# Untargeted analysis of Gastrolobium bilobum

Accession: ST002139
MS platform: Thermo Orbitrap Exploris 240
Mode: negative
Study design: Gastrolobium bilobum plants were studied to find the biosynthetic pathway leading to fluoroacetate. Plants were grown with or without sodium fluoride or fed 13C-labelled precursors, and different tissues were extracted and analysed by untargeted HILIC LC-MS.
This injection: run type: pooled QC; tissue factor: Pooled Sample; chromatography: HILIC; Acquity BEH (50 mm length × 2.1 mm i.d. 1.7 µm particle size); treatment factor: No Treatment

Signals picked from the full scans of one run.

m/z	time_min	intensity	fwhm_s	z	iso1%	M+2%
333.0830	0.67	4.5e4	2	-	-	-
350.0726	0.67	3.8e4	5	-	-	-
200.8589	0.67	3.7e4	10	-	-	-
315.0391	0.67	3.2e4	4	-	-	-
323.1349	0.67	1.0e5	4	-	-	-
426.1155	0.67	5.7e4	4	-	-	-
363.1196	0.67	4.3e4	7	-	-	-
248.9605	0.67	4.0e4	10	-	-	-
199.0612	0.67	3.5e4	3	-	-	-
264.9344	0.67	3.3e4	3	-	-	-
145.9236	0.68	4.4e5	3	-	-	-
355.1035	0.68	1.9e5	4	1	20	-
418.0993	0.68	1.3e5	4	1	21	-
180.9731	0.68	4.9e4	3	-	-	-
214.9653	0.68	3.7e4	4	-	-	-
406.1353	0.68	3.5e4	3	-	-	-
229.9010	0.68	1.5e5	13	-	-	-
296.1000	0.68	1.2e5	7	-	-	-
391.0805	0.68	4.5e4	4	-	-	-
136.8629	0.68	3.5e4	3	-	-	-
383.1896	0.69	1.2e5	13	-	-	-
181.0718	0.69	7.9e4	3	-	-	-
121.9441	0.69	4.4e4	11	-	-	-
201.0768	0.69	3.7e4	6	-	-	-
273.8913	0.69	3.1e4	10	-	-	-
308.0389	0.69	8.2e4	8	-	-	-
293.9713	0.69	7.2e4	5	-	-	-
314.0130	0.69	6.8e4	11	-	-	-
337.1407	0.69	3.8e4	2	-	-	-
286.0713	0.69	2.9e4	7	-	-	-
119.9470	0.69	1.2e5	20	-	-	-
247.9175	0.69	2.9e4	8	-	-	-
101.9337	0.70	4.5e5	1	-	-	-
167.8367	0.70	5.7e4	8	-	-	-
407.1350	0.70	4.4e4	8	-	-	-
204.9247	0.70	3.2e4	9	-	-	-
169.8341	0.70	5.8e4	11	-	-	-
143.0350	0.70	4.6e4	4	-	-	-
187.8610	0.70	3.1e4	5	-	-	-
348.9075	0.70	3.0e4	8	-	-	-
336.0857	0.70	2.9e4	4	-	-	-
346.1143	0.71	9.1e4	4	-	-	-
289.1656	0.71	6.1e4	5	-	-	-
158.0176	0.71	5.2e4	2	-	-	-
377.1091	0.71	4.6e4	4	-	-	-
113.0245	0.71	3.6e4	3	-	-	-
257.0280	0.71	1.4e5	3	-	-	-
289.9921	0.71	6.3e4	3	-	-	-
248.9711	0.71	3.8e4	2	-	-	-
116.9285	0.72	4.1e5	8	-	-	-
288.9658	0.72	3.3e5	3	1	17	-
274.0181	0.72	2.3e5	3	1	12	-
381.0676	0.72	2.0e5	3	1	17	-
185.0223	0.72	7.6e4	2	-	-	-
329.9686	0.72	7.1e4	3	-	-	-
384.1918	0.72	4.9e4	10	-	-	-
202.0727	0.72	3.1e4	3	-	-	-
309.1192	0.72	2.9e4	8	-	-	-
242.9602	0.72	2.9e4	2	-	-	-
149.0455	0.72	1.1e5	3	-	-	-
246.9991	0.72	5.9e4	2	-	-	-
119.0350	0.72	4.3e4	3	-	-	-
323.0621	0.72	3.9e4	2	-	-	-
212.0412	0.72	3.8e4	2	-	-	-
405.1300	0.72	3.3e4	4	-	-	-
273.0017	0.72	3.0e4	2	-	-	-
171.9469	0.72	2.9e4	10	-	-	-
358.9959	0.72	2.9e4	2	-	-	-
337.0692	0.73	3.0e5	3	1	18	35
101.0244	0.73	1.1e5	3	-	-	-
128.9322	0.73	6.4e4	3	-	-	-
279.0097	0.73	5.0e4	2	-	-	-
335.0986	0.73	4.0e4	9	-	-	-
294.9834	0.73	3.3e4	2	-	-	-
144.9919	0.73	3.1e4	8	-	-	-
195.8553	0.73	2.9e4	3	-	-	-
375.0908	0.73	2.9e4	2	-	-	-
230.0128	0.73	8.3e4	2	-	-	-
349.0776	0.73	7.3e4	4	-	-	-
263.0401	0.73	6.6e4	3	-	-	-
387.1297	0.73	4.7e4	4	-	-	-
135.9209	0.73	3.5e4	5	-	-	-
350.1456	0.73	3.2e4	5	-	-	-
217.1081	0.73	2.9e4	3	-	-	-
287.1502	0.73	9.5e4	4	-	-	-
195.0510	0.73	4.5e4	3	-	-	-
256.9763	0.73	4.4e4	5	-	-	-
100.9316	0.73	3.9e4	1	-	-	-
203.9369	0.73	3.0e4	2	-	-	-
256.0310	0.73	2.9e4	7	-	-	-
157.0506	0.74	1.3e5	6	-	-	-
171.8314	0.74	4.2e4	7	-	-	-
307.0173	0.74	3.9e4	6	-	-	-
238.0206	0.74	3.1e4	5	-	-	-
208.9346	0.74	2.9e4	9	-	-	-
356.1603	0.74	4.4e4	6	-	-	-
305.0241	0.74	3.1e4	4	-	-	-
301.0929	0.75	4.3e4	6	-	-	-
146.9387	0.75	3.4e4	2	-	-	-
130.0227	0.75	3.0e4	2	-	-	-
272.8833	0.75	5.4e4	4	-	-	-
388.0888	0.76	5.4e4	3	-	-	-
238.0093	0.76	2.9e4	3	-	-	-
203.0925	0.76	8.2e4	3	-	-	-
223.9002	0.76	3.8e4	6	-	-	-
324.9581	0.76	3.5e4	4	-	-	-
72.9931	0.77	2.9e5	5	-	-	-
355.1583	0.77	1.2e5	10	-	-	-
145.0507	0.77	8.0e4	3	-	-	-
333.8980	0.77	7.3e4	4	-	-	-
275.0708	0.77	6.4e4	2	-	-	-
137.0356	0.77	6.2e4	3	-	-	-
289.0364	0.77	4.3e4	3	-	-	-
273.9346	0.77	3.8e4	2	-	-	-
452.2139	0.77	3.8e4	4	-	-	-
345.1190	0.77	1.2e5	3	-	-	-
190.0544	0.77	6.0e4	4	-	-	-
296.1366	0.77	4.9e4	4	-	-	-
305.0012	0.77	3.9e4	3	-	-	-
235.9978	0.77	3.6e4	5	-	-	-
285.9426	0.77	3.4e4	2	-	-	-
285.0980	0.77	3.3e4	5	-	-	-
235.0584	0.77	3.9e5	3	1	14	-
194.9058	0.77	3.0e5	6	-	-	-
310.1156	0.77	1.3e5	5	-	-	-
316.0551	0.77	1.2e5	8	-	-	-
236.9528	0.77	6.7e4	5	-	-	-
332.0292	0.77	5.7e4	5	-	-	-
280.0464	0.77	4.2e4	5	-	-	-
314.0321	0.77	3.7e4	2	-	-	-
231.9780	0.78	3.2e5	5	-	-	-
135.8948	0.78	1.4e5	14	-	-	-
231.9445	0.78	1.2e5	7	-	-	-
358.1157	0.78	9.6e4	4	-	-	-
331.0033	0.78	8.6e4	5	-	-	-
71.0138	0.78	8.0e4	5	-	-	-
305.0784	0.78	7.4e4	4	-	-	-
294.0738	0.78	7.0e4	4	-	-	-
269.9491	0.78	6.1e4	3	-	-	-
292.1050	0.78	4.3e4	3	-	-	-
217.8801	0.78	4.2e4	13	-	-	-
209.0667	0.78	3.9e4	3	-	-	-
325.0929	0.78	3.5e4	2	-	-	-
135.9209	0.78	2.9e4	2	-	-	-
249.9673	0.78	3.7e5	6	1	14	-
138.0606	0.78	4.4e4	2	-	-	-
318.9500	0.78	3.7e4	1	-	-	-
245.9761	0.78	2.9e4	2	-	-	-
136.8916	0.79	3.9e5	15	-	-	-
135.0443	0.79	3.4e5	7	-	-	-
128.9596	0.79	1.6e5	21	-	-	-
279.9780	0.79	1.5e5	5	-	-	-
198.0400	0.79	1.2e5	5	-	-	-
299.0652	0.79	9.2e4	5	-	-	-
251.9831	0.79	4.5e4	4	-	-	-
299.0770	0.79	7.3e4	3	-	-	-
195.9057	0.79	5.3e4	7	-	-	-
366.1324	0.79	5.3e4	3	-	-	-
512.2037	0.79	3.8e4	2	-	-	-
405.0946	0.79	3.4e4	3	-	-	-
171.0210	0.79	3.4e4	4	-	-	-
240.0361	0.80	2.1e5	3	-	-	-
320.9808	0.80	7.2e4	4	-	-	-
498.0241	0.80	6.1e4	4	-	-	-
262.9756	0.80	6.0e4	5	-	-	-
207.0513	0.80	3.1e4	2	-	-	-
181.0560	0.80	3.0e4	1	-	-	-
177.0404	0.80	4.0e5	3	-	-	-
191.0561	0.80	3.1e5	3	-	-	-
290.9814	0.80	1.1e5	2	-	-	-
291.0337	0.80	6.2e4	3	-	-	-
215.0142	0.80	5.3e4	2	-	-	-
256.9393	0.80	4.8e4	3	-	-	-
199.0478	0.80	3.3e4	2	-	-	-
224.0788	0.80	3.3e4	3	-	-	-
114.9341	0.80	2.9e4	12	-	-	-
223.0462	0.81	2.0e5	3	-	-	-
213.0170	0.81	1.9e5	3	-	-	-
157.9009	0.81	7.8e4	6	-	-	-
313.0259	0.81	7.0e4	2	-	-	-
252.0738	0.81	6.3e4	3	-	-	-
165.0191	0.81	4.4e4	5	-	-	-
286.0909	0.81	3.0e5	3	-	-	-
117.0193	0.81	2.9e5	7	-	-	-
254.0800	0.81	2.1e5	3	-	-	-
173.0819	0.81	1.4e5	3	-	-	-
332.0965	0.81	1.4e5	3	-	-	-
256.0771	0.81	1.1e5	2	-	-	-
316.0344	0.81	9.3e4	2	-	-	-
302.0649	0.81	8.3e4	3	-	-	-
327.0875	0.81	8.0e4	4	-	-	-
132.9002	0.81	7.4e4	5	-	-	-
359.0314	0.81	7.2e4	2	-	-	-
459.1963	0.81	6.9e4	2	-	-	-
276.9657	0.81	6.4e4	4	-	-	-
370.0523	0.81	6.0e4	2	-	-	-
159.0300	0.81	5.9e4	3	-	-	-
126.9051	0.81	5.0e4	8	-	-	-
424.1084	0.81	4.1e4	3	-	-	-
259.0436	0.81	3.9e4	2	-	-	-
82.9719	0.81	3.4e4	11	-	-	-
437.2141	0.82	3.3e5	2	1	19	-
195.0510	0.82	1.8e5	3	-	-	-
308.1002	0.82	6.1e4	4	-	-	-
235.9774	0.82	5.9e4	2	-	-	-
331.0234	0.82	5.5e4	5	-	-	-
315.0512	0.82	5.3e4	6	-	-	-
263.0396	0.82	3.1e4	2	-	-	-
303.0810	0.82	3.5e5	3	-	-	-
150.0561	0.82	2.6e5	7	-	-	-
173.0455	0.82	2.2e5	5	-	-	-
447.0931	0.82	1.5e5	4	1	26	-
319.0551	0.82	1.1e5	3	-	-	-
248.9709	0.82	8.5e4	2	-	-	-
259.9869	0.82	8.1e4	2	-	-	-
216.8538	0.82	4.0e4	16	-	-	-
160.0615	0.82	1.4e5	3	-	-	-
276.0620	0.82	1.1e5	3	-	-	-
136.0539	0.82	9.2e4	6	-	-	-
179.0386	0.82	4.7e4	2	-	-	-
149.0456	0.83	2.8e5	3	-	-	-
334.0781	0.83	9.7e4	2	-	-	-
131.0350	0.83	8.7e4	3	-	-	-
68.0142	0.83	6.2e4	4	-	-	-
103.0037	0.83	5.8e4	3	-	-	-
158.9754	0.83	5.8e4	4	-	-	-
59.0138	0.83	3.1e4	2	-	-	-
435.2237	0.83	1.2e5	5	-	-	-
352.0885	0.83	1.1e5	3	-	-	-
231.9242	0.83	5.6e4	2	-	-	-
180.0527	0.84	3.9e5	7	-	-	-
414.1017	0.84	1.0e5	3	-	-	-
349.0417	0.84	8.9e4	3	-	-	-
91.0007	0.84	2.0e5	2	-	-	-
433.1142	0.84	1.9e5	4	-	-	-
450.1982	0.84	1.1e5	4	-	-	-
281.0513	0.84	1.1e5	3	-	-	-
295.0306	0.84	8.7e4	2	-	-	-
371.0673	0.84	5.4e4	3	-	-	-
353.1090	0.85	2.6e5	5	-	-	-
405.0068	0.85	6.9e4	3	-	-	-
434.2114	0.85	6.4e4	2	-	-	-
80.9166	0.85	3.0e5	2	-	-	-
309.0464	0.85	2.6e5	6	-	-	-
194.0458	0.85	2.0e5	6	-	-	-
178.8151	0.85	1.1e5	2	-	-	-
362.0510	0.85	9.2e4	2	-	-	-
415.0881	0.85	9.1e4	3	-	-	-
336.9990	0.85	7.9e4	3	-	-	-
365.0701	0.86	4.0e5	9	-	-	-
78.9188	0.86	3.6e5	1	-	-	-
293.0344	0.86	8.9e4	3	-	-	-
355.0671	0.86	6.8e4	2	-	-	-
213.9734	0.86	4.8e5	3	-	-	-
234.9837	0.86	6.4e4	1	-	-	-
215.9713	0.87	4.3e5	3	-	-	-
183.9863	0.87	1.4e5	4	-	-	-
337.0191	0.87	1.0e5	2	-	-	-
227.0548	0.87	2.5e5	5	-	-	-
288.9497	0.87	2.5e5	4	-	-	-
367.0882	0.87	1.6e5	11	-	-	-
305.0241	0.87	1.6e5	6	-	-	-
356.0125	0.87	1.4e5	3	-	-	-
56.7495	0.87	8.9e4	2	-	-	-
423.1048	0.88	1.9e5	7	-	-	-
307.0173	0.88	1.8e5	12	-	-	-
63.5042	0.88	9.8e4	4	-	-	-
308.9556	0.88	4.9e5	8	-	-	-
113.9907	0.88	1.4e5	2	-	-	-
99.9259	0.88	1.2e5	3	-	-	-
554.9969	0.88	1.0e5	3	-	-	-
180.8421	0.89	4.6e5	5	-	-	-
321.0462	0.89	2.2e5	5	-	-	-
428.9495	0.89	2.7e5	4	-	-	-
444.9620	0.89	2.7e5	5	-	-	-
446.9604	0.89	2.1e5	5	-	-	-
337.0777	0.89	1.8e5	2	-	-	-
86.0328	0.89	1.3e5	6	-	-	-
112.0121	0.90	3.4e5	6	-	-	-
426.9518	0.90	3.1e5	5	-	-	-
478.1072	0.90	2.6e5	5	-	-	-
221.0191	0.90	1.9e5	6	-	-	-
224.7628	0.90	1.7e5	3	-	-	-
670.1330	0.90	1.4e5	1	-	-	-
288.9570	0.90	3.3e5	4	-	-	-
273.9558	0.90	1.5e5	2	-	-	-
115.9207	0.91	2.6e5	6	-	-	-
369.0076	0.91	2.4e5	6	-	-	-
227.0571	0.91	4.9e5	2	-	-	-
254.0293	0.91	4.0e5	9	-	-	-
197.0067	0.91	3.0e5	7	-	-	-
227.0081	0.91	2.7e5	9	-	-	-
245.0070	0.91	3.8e5	7	-	-	-
238.0093	0.91	2.1e5	6	-	-	-
102.9319	0.91	2.0e5	9	-	-	-
275.0408	0.91	1.8e5	5	-	-	-
242.0000	0.91	1.7e5	8	-	-	-
669.1307	0.92	4.2e5	5	-	-	-
331.9478	0.92	3.9e5	11	-	-	-
73.0295	0.92	3.9e5	8	-	-	-
430.9868	0.92	2.2e5	8	-	-	-
305.0012	0.92	1.7e5	6	-	-	-
273.9374	0.92	1.6e5	2	-	-	-
173.9262	0.92	1.3e5	12	-	-	-
63.5042	0.92	1.2e5	5	-	-	-
215.0925	0.93	2.0e5	4	-	-	-
373.0777	0.93	1.7e5	3	-	-	-
337.0779	0.93	1.4e5	3	-	-	-
356.0127	0.93	1.4e5	5	-	-	-
670.1342	0.93	9.6e4	2	-	-	-
428.0319	0.94	3.6e5	5	-	-	-
259.0071	0.94	3.3e5	8	-	-	-
115.0037	0.94	2.5e5	7	-	-	-
401.0574	0.94	2.1e5	4	-	-	-
59.0133	0.94	1.5e5	5	-	-	-
156.9754	0.94	1.3e5	6	-	-	-
425.0028	0.94	3.1e5	5	-	-	-
464.9614	0.94	1.5e5	7	-	-	-
130.0227	0.95	5.0e5	7	-	-	-
144.0020	0.95	3.8e5	6	-	-	-
415.0131	0.95	3.7e5	7	-	-	-
308.9841	0.95	3.4e5	7	-	-	-
368.0449	0.95	3.2e5	4	-	-	-
190.0357	0.95	2.6e5	8	-	-	-
447.9589	0.95	2.5e5	8	-	-	-
324.9581	0.95	2.4e5	8	-	-	-
159.0299	0.95	1.4e5	4	-	-	-
288.9500	0.95	3.5e5	3	-	-	-
351.0568	0.95	2.5e5	3	-	-	-
539.0526	0.95	2.3e5	3	-	-	-
247.0041	0.95	2.0e5	3	-	-	-
401.0128	0.95	1.9e5	5	-	-	-
521.0418	0.96	1.4e5	5	-	-	-
183.9863	0.96	1.2e5	6	-	-	-
384.9991	0.96	1.0e5	2	-	-	-
273.9357	0.96	2.2e5	7	-	-	-
452.9690	0.96	9.7e4	2	-	-	-
223.0460	0.96	3.5e5	3	-	-	-
177.0405	0.96	2.2e5	4	-	-	-
384.9816	0.96	2.0e5	8	-	-	-
199.9603	0.96	1.7e5	4	-	-	-
364.0522	0.96	1.7e5	9	-	-	-
230.9677	0.96	1.1e5	5	-	-	-
337.0187	0.97	1.4e5	2	-	-	-
295.0306	0.97	1.3e5	2	-	-	-
273.9608	0.97	1.2e5	4	-	-	-
294.0577	0.97	1.1e5	3	-	-	-
280.0311	0.98	1.8e5	3	-	-	-
230.0042	0.98	9.4e4	2	-	-	-
383.1895	0.98	7.9e4	4	-	-	-
163.0248	0.98	1.5e5	3	-	-	-
202.0727	0.98	5.4e4	2	-	-	-
250.0027	0.99	2.3e5	13	-	-	-
257.9867	0.99	2.2e5	11	-	-	-
551.2712	0.99	1.3e5	4	-	-	-
337.0776	0.99	7.5e4	5	-	-	-
176.0645	0.99	5.7e4	4	-	-	-
248.9218	1.00	1.1e5	4	-	-	-
201.9062	1.00	1.0e5	3	-	-	-
135.8948	1.00	1.0e5	5	-	-	-
226.0123	1.00	5.7e4	3	-	-	-
568.2611	1.00	9.0e4	3	-	-	-
316.1085	1.01	1.9e5	5	-	-	-
194.9058	1.01	1.4e5	4	-	-	-
325.9738	1.01	4.3e4	1	-	-	-
118.9242	1.01	1.2e5	6	-	-	-
102.9568	1.01	5.0e4	4	-	-	-
346.9652	1.01	4.5e4	2	-	-	-
119.9470	1.02	1.3e5	4	-	-	-
248.9709	1.02	1.1e5	3	-	-	-
371.0314	1.02	9.5e4	4	-	-	-
423.1792	1.02	6.4e4	2	-	-	-
136.8917	1.02	2.4e5	4	-	-	-
452.2139	1.02	2.0e5	3	-	-	-
325.1844	1.02	9.6e4	5	-	-	-
57.9757	1.02	8.4e4	4	-	-	-
201.9576	1.02	8.4e4	2	-	-	-
341.0982	1.02	6.5e4	4	-	-	-
347.0979	1.02	6.2e4	8	-	-	-
233.9724	1.02	6.2e4	5	-	-	-
213.0155	1.02	4.7e4	4	-	-	-
185.0221	1.02	4.7e4	2	-	-	-
345.9634	1.03	3.4e5	3	-	-	-
243.9680	1.03	2.3e5	2	-	-	-
311.1687	1.03	1.5e5	3	-	-	-
162.9399	1.03	1.1e5	4	-	-	-
450.1983	1.03	1.1e5	3	-	-	-
234.9564	1.03	1.0e5	2	-	-	-
434.2117	1.03	7.0e4	2	-	-	-
303.9892	1.03	6.4e4	2	-	-	-
157.0118	1.03	5.7e4	3	-	-	-
466.1931	1.03	4.9e4	5	-	-	-
304.9892	1.03	4.9e4	2	-	-	-
334.1021	1.03	4.9e5	4	-	-	-
307.0830	1.03	2.9e5	4	-	-	-
188.9497	1.03	2.0e5	3	-	-	-
271.1062	1.03	1.5e5	5	-	-	-
309.0802	1.03	9.4e4	4	-	-	-
171.9469	1.03	8.4e4	3	-	-	-
122.0248	1.03	7.6e4	2	-	-	-
